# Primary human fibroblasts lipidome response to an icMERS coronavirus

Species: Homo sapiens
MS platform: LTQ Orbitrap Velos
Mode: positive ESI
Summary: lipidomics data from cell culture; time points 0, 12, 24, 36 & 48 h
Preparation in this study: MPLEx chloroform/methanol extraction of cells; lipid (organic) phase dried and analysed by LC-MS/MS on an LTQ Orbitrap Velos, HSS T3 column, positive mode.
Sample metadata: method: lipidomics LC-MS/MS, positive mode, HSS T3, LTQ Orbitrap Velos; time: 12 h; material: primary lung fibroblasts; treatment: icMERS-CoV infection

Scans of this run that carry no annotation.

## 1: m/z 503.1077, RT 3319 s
147.066: 16
149.045: 100
167.056: 16
221.085: 25
239.095: 9
281.051: 77
299.062: 68
326.966: 21
341.018: 17
344.977: 43
359.029: 17
415.037: 48

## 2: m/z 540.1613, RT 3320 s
149.045: 92
150.044: 22
151.042: 62
281.051: 34
282.052: 27
283.049: 99
284.049: 32
285.046: 43
299.062: 29
300.062: 25
301.059: 100
302.060: 36
303.057: 41
330.961: 16
346.974: 32
347.974: 16
348.972: 30
419.033: 36

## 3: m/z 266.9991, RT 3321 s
123.144: 21
133.085: 5
137.087: 9
147.125: 7
151.091: 18
152.932: 9
165.134: 16
193.196: 5
197.058: 6
210.010: 5
239.097: 11
249.217: 100
258.103: 7
259.126: 8

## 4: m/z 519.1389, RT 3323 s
147.066: 14
149.045: 71
167.056: 16
221.085: 16
223.063: 8
225.043: 5
239.096: 7
281.051: 100
299.062: 91
326.966: 19
341.018: 14
344.977: 31
359.028: 11
415.036: 30

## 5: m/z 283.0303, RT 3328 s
133.039: 23
157.181: 9
171.183: 7
177.183: 8
184.137: 10
193.192: 5
195.130: 8
205.228: 5
209.223: 6
223.275: 11
237.192: 8
247.267: 39
265.258: 100
266.318: 8
267.287: 5
268.094: 9
269.138: 8
271.249: 6

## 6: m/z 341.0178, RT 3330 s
81.025: 12
97.121: 26
109.078: 15
123.155: 16
165.202: 14
173.125: 12
207.167: 11
253.016: 12
267.300: 31
281.305: 13
285.331: 55
295.236: 11
299.264: 16
305.381: 12
319.830: 11
323.361: 68
325.089: 100
326.125: 91

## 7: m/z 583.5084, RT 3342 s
201.201: 4
203.226: 8
267.216: 5
269.216: 15
277.299: 4
279.280: 83
285.238: 14
287.254: 4
425.505: 4
471.389: 8
491.529: 17
509.666: 8
525.520: 6
527.443: 100
547.649: 5
565.617: 41

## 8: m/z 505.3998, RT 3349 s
264.319: 40
265.299: 100
266.304: 60
267.324: 13
281.172: 11
282.147: 6
283.230: 10
301.242: 6
417.177: 9
439.533: 6
445.432: 5
469.559: 6
487.538: 63
496.960: 7

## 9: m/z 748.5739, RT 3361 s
184.014: 100
185.011: 24
185.976: 7
364.271: 16
385.315: 7
624.705: 8
704.583: 11
705.554: 11

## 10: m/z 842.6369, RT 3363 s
183.989: 5
656.641: 7
657.617: 100
783.621: 16
784.729: 11

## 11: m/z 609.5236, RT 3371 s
203.202: 9
267.218: 11
269.250: 17
271.212: 8
279.250: 100
285.262: 18
287.306: 16
305.333: 68
311.356: 8
355.067: 39
517.533: 23
535.555: 9
551.601: 9
553.435: 13
573.652: 13
591.001: 15
591.637: 69
592.619: 15

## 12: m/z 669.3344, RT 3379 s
277.245: 12
295.264: 100
340.012: 37
650.880: 7
652.272: 97

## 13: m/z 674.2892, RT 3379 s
112.035: 5
118.081: 5
126.084: 5
129.847: 5
161.868: 5
231.790: 5
266.281: 7
311.258: 61
355.333: 7
420.669: 6
436.431: 6
538.094: 7
573.000: 5
596.220: 5
656.532: 6
674.292: 100

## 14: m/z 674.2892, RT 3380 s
311.331: 21
336.255: 9
339.402: 5
362.418: 5
364.286: 100
390.464: 8
629.429: 9
639.664: 4
655.697: 7
656.633: 38
657.565: 26

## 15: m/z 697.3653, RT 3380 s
424.418: 5
452.402: 7
570.686: 8
571.830: 11
572.681: 38
573.576: 23
577.678: 12
580.812: 7
599.594: 100
638.531: 12
639.794: 10
653.460: 5
678.800: 11
679.705: 30
680.624: 14

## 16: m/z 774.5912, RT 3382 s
184.006: 100
184.987: 22
185.979: 7
390.301: 4
650.622: 7
730.565: 15
731.604: 15

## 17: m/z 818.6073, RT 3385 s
183.969: 100
635.704: 4
677.652: 19
759.554: 21

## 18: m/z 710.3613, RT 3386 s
184.056: 19
185.969: 7
350.365: 10
385.319: 5
532.686: 9
537.698: 5
548.742: 6
563.492: 13
564.687: 6
585.597: 89
586.571: 100
653.761: 11
665.579: 20
667.537: 16
680.701: 5
691.840: 20
692.702: 31
693.664: 15

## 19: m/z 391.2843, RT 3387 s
149.023: 54
292.300: 27
293.303: 93
391.280: 100

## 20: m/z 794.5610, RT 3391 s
146.982: 6
184.074: 100
185.077: 15
186.078: 4
264.269: 27
611.501: 11
653.548: 80
735.494: 6

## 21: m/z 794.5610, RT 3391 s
184.012: 16
264.238: 7
611.573: 4
614.684: 12
652.733: 21
653.613: 100
735.547: 20

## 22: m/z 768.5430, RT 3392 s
184.009: 48
627.596: 100
709.528: 21

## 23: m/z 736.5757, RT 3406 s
184.074: 100
185.077: 25
186.078: 10
736.577: 4

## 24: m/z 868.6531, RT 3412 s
184.088: 4
464.377: 8
478.427: 4
490.425: 9
682.775: 6
683.651: 100
684.301: 5
685.533: 17
686.553: 5
727.647: 7
770.927: 5
783.652: 6
808.515: 8
809.611: 15
810.675: 63
850.737: 8

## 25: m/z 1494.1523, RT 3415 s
734.649: 94
748.670: 14
760.658: 100
774.667: 14
917.765: 5
943.749: 5
1435.119: 6

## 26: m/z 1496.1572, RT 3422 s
98.984: 5
125.000: 12
184.074: 100
185.077: 13

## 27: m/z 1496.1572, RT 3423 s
734.683: 63
735.681: 96
736.676: 46
748.626: 11
749.674: 13
750.703: 7
760.715: 62
761.692: 100
762.668: 52
774.697: 9
775.685: 14
776.679: 8
918.709: 5
919.729: 4
944.751: 7
1437.171: 10

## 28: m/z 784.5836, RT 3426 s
183.997: 45
600.588: 17
601.589: 6
723.763: 13
724.611: 100
725.560: 35

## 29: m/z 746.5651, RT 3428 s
184.020: 60
603.667: 10
604.682: 17
605.644: 100

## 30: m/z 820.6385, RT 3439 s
184.004: 100
637.631: 6
679.652: 84
761.597: 23
762.651: 9

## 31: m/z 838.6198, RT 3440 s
184.009: 100
184.973: 28
186.037: 11
261.958: 11
653.701: 34
756.741: 12
761.660: 4
779.678: 7
791.676: 5

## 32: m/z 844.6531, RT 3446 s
183.973: 35
504.557: 5
588.512: 5
658.691: 4
659.685: 86
661.585: 11
703.672: 63
782.687: 4
784.673: 12
785.640: 79
786.710: 100
826.776: 17
827.858: 7

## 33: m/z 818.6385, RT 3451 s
184.034: 47
504.409: 7
633.701: 26
677.495: 32
759.530: 45
760.718: 100
775.626: 11
800.785: 4

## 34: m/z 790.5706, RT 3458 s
184.000: 86
184.998: 33
186.017: 22
186.957: 4
605.632: 100
649.627: 95
667.650: 6
731.597: 37
746.962: 6
747.586: 86

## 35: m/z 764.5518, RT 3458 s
184.073: 100
185.077: 44
186.078: 43
187.082: 10
387.289: 7

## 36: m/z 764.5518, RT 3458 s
184.002: 28
184.977: 13
185.999: 12
378.271: 100
387.283: 45
404.299: 20
623.586: 6
746.662: 18

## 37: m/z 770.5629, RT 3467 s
184.020: 10
628.887: 14
629.681: 100

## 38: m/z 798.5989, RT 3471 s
183.992: 100
657.672: 10
675.646: 4
739.544: 66
755.624: 33

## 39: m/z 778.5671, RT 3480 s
385.334: 20
386.320: 34
387.307: 18
389.362: 17
390.316: 45
392.336: 74
393.326: 100
394.310: 41
637.639: 5
759.689: 12
760.637: 32

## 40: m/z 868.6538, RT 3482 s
146.983: 5
184.073: 100
504.344: 14
683.598: 10
685.416: 47

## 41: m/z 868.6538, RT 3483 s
504.413: 17
586.488: 13
683.724: 100
685.608: 22
727.790: 4
783.805: 12
808.669: 18
809.616: 27
810.723: 100
851.807: 4

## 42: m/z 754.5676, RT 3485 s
120.966: 9
146.982: 5
164.008: 31
184.074: 12
267.288: 4
364.262: 13
365.265: 16
366.267: 8
389.306: 51
390.309: 100
391.312: 77
571.468: 6
591.535: 22
613.514: 33
711.494: 16

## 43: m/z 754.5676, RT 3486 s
364.276: 77
365.290: 100
366.275: 52
389.334: 25
390.317: 48
391.315: 37
613.606: 32
695.581: 18
711.555: 32
736.631: 29

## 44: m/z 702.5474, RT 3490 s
313.368: 4
339.397: 27
364.364: 100
390.353: 24
684.662: 14

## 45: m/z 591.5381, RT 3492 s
135.171: 13
137.110: 10
149.088: 13
151.002: 15
233.256: 18
251.225: 80
253.300: 38
265.251: 100
267.283: 34
307.333: 11
309.264: 10
321.341: 20
341.394: 14
517.691: 37
535.511: 22
545.681: 8
573.691: 71
574.596: 13

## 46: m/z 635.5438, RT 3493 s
289.321: 5
305.223: 4
307.263: 100
309.153: 5
577.466: 5
579.582: 4
617.642: 27
618.555: 21

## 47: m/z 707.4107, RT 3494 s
184.002: 64
185.086: 5
322.013: 37
333.371: 24
351.383: 100
690.296: 56

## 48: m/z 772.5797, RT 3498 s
183.987: 20
629.689: 10
630.725: 25
631.638: 100

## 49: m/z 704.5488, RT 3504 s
184.074: 100
185.077: 5
339.290: 16
340.293: 31
341.296: 18
365.265: 4

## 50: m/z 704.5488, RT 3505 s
184.013: 12
339.311: 17
340.336: 27
341.318: 15
364.322: 71
365.294: 100
366.271: 58
390.312: 7
391.323: 14
392.328: 10
393.301: 4
563.596: 15
685.618: 5
686.621: 30

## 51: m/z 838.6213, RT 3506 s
184.017: 100
185.005: 26
186.087: 7
262.068: 5
653.692: 19
715.630: 13
761.655: 5
778.805: 5
779.824: 12
791.754: 9

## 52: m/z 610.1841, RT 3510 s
149.045: 15
221.085: 30
239.095: 11
266.999: 8
281.051: 18
285.010: 24
299.062: 17
344.977: 4
355.070: 100
400.985: 15
415.037: 11
418.996: 5

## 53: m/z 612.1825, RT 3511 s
149.045: 23
221.084: 36
222.085: 9
223.081: 13
239.095: 15
281.051: 18
283.048: 11
285.010: 22
286.010: 11
287.007: 20
299.062: 13
301.059: 11
355.070: 69
356.071: 43
357.068: 100
402.983: 20
417.035: 15
420.992: 8

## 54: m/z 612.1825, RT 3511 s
281.133: 4
355.114: 56
356.094: 39
357.095: 100
373.149: 5
579.165: 8
595.080: 5

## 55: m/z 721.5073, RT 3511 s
105.885: 5
124.999: 8
136.016: 5
153.896: 6
184.073: 100
185.077: 21
235.962: 5
383.151: 6
383.984: 6
407.069: 6
412.748: 6
488.492: 5
495.271: 15
551.316: 9
644.893: 5
653.489: 6

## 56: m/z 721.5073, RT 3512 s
166.983: 8
184.150: 100
185.048: 26
381.021: 10
552.729: 7
578.694: 6
579.748: 5
580.799: 33
597.644: 19
663.738: 27
665.962: 5
684.823: 4
686.854: 6
703.776: 9
704.985: 24

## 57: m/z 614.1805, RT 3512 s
149.045: 20
151.042: 9
221.084: 25
222.085: 12
223.081: 24
239.095: 10
283.048: 16
285.010: 12
286.010: 9
287.007: 25
301.059: 16
355.070: 20
356.071: 26
357.068: 100
358.068: 48
359.066: 55
402.982: 11
404.980: 13

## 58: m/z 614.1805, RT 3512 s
223.039: 4
355.114: 17
356.109: 28
357.116: 100
358.117: 49
359.099: 65
373.108: 5
375.165: 4
581.207: 10
597.251: 4

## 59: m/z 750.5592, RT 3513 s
146.982: 9
164.009: 13
184.073: 100
185.077: 22
186.078: 6
361.271: 7
387.289: 15
441.237: 4
609.528: 6
626.521: 6
707.497: 19
750.548: 5

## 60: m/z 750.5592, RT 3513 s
163.975: 4
184.079: 67
185.027: 15
361.357: 10
364.244: 46
387.345: 22
390.366: 36
392.391: 24
412.321: 11
609.566: 22
625.679: 46
626.552: 51
663.514: 26
707.674: 100
732.636: 16

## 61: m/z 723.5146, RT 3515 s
577.800: 5
599.644: 100
608.713: 4
663.600: 21
664.646: 44

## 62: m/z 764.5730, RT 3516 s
102.128: 100
184.074: 30
185.077: 11
186.078: 9
264.269: 15
387.290: 6

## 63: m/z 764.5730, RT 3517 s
184.003: 69
185.028: 29
186.007: 27
187.051: 7
236.182: 5
264.230: 37
378.309: 100
387.304: 34
572.659: 4
579.746: 12
584.656: 69
586.687: 8
602.715: 20
623.643: 6
663.597: 7
664.546: 9
665.547: 12
746.723: 16

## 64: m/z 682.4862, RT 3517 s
264.265: 5
279.274: 7
553.691: 5
562.652: 10
584.596: 5
664.711: 19
665.539: 100
673.574: 6

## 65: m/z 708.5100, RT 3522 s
495.267: 30
496.269: 73
551.329: 26
552.333: 100
607.391: 9
608.395: 54
664.457: 13

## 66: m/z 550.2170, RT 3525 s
147.066: 6
149.045: 33
167.056: 5
207.032: 8
221.085: 100
225.043: 39
239.095: 38
253.272: 5
264.269: 42
265.272: 45
266.276: 5
281.051: 21
282.279: 8
283.283: 8
295.103: 32
299.062: 20
355.070: 9
369.122: 22

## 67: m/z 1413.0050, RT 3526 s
661.648: 29
693.718: 39
706.687: 38
788.488: 10
972.238: 13
1004.601: 38
1047.851: 28
1133.257: 79
1351.036: 27
1394.419: 100

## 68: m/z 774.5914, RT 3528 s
184.065: 36
414.393: 7
633.695: 18
651.707: 8
731.647: 100

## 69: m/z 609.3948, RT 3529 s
282.280: 5
310.311: 4
440.206: 7
441.210: 12
495.267: 5
496.270: 51
497.273: 100
552.333: 12
553.336: 55
609.399: 9

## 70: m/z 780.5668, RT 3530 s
95.085: 5
146.982: 6
184.074: 100
387.290: 34
388.293: 65
389.297: 43
390.309: 5
391.313: 5
392.293: 8
393.296: 10
394.297: 5
597.483: 9
639.573: 14
721.471: 5

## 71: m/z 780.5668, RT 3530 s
183.987: 8
364.338: 6
365.390: 7
387.337: 23
388.359: 41
389.374: 25
390.335: 9
391.364: 11
392.358: 69
393.341: 100
394.348: 41
419.363: 9
420.443: 5
638.701: 10
639.685: 92
721.578: 16
761.706: 12
762.731: 26

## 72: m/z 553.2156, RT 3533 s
149.045: 34
150.044: 10
151.041: 10
221.084: 45
222.085: 35
223.081: 32
224.083: 16
225.043: 23
226.043: 21
227.040: 21
239.096: 14
240.096: 18
241.091: 13
385.149: 11
440.206: 36
441.210: 49
496.268: 50
497.273: 100

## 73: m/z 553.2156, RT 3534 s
221.116: 13
222.146: 11
223.139: 10
224.178: 5
296.127: 6
297.162: 7
298.175: 5
370.238: 9
371.183: 14
372.198: 17
445.197: 5
446.177: 17
495.446: 6
496.372: 47
497.390: 76
534.885: 10
536.228: 100

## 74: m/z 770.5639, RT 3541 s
184.074: 100
341.305: 19
629.551: 26
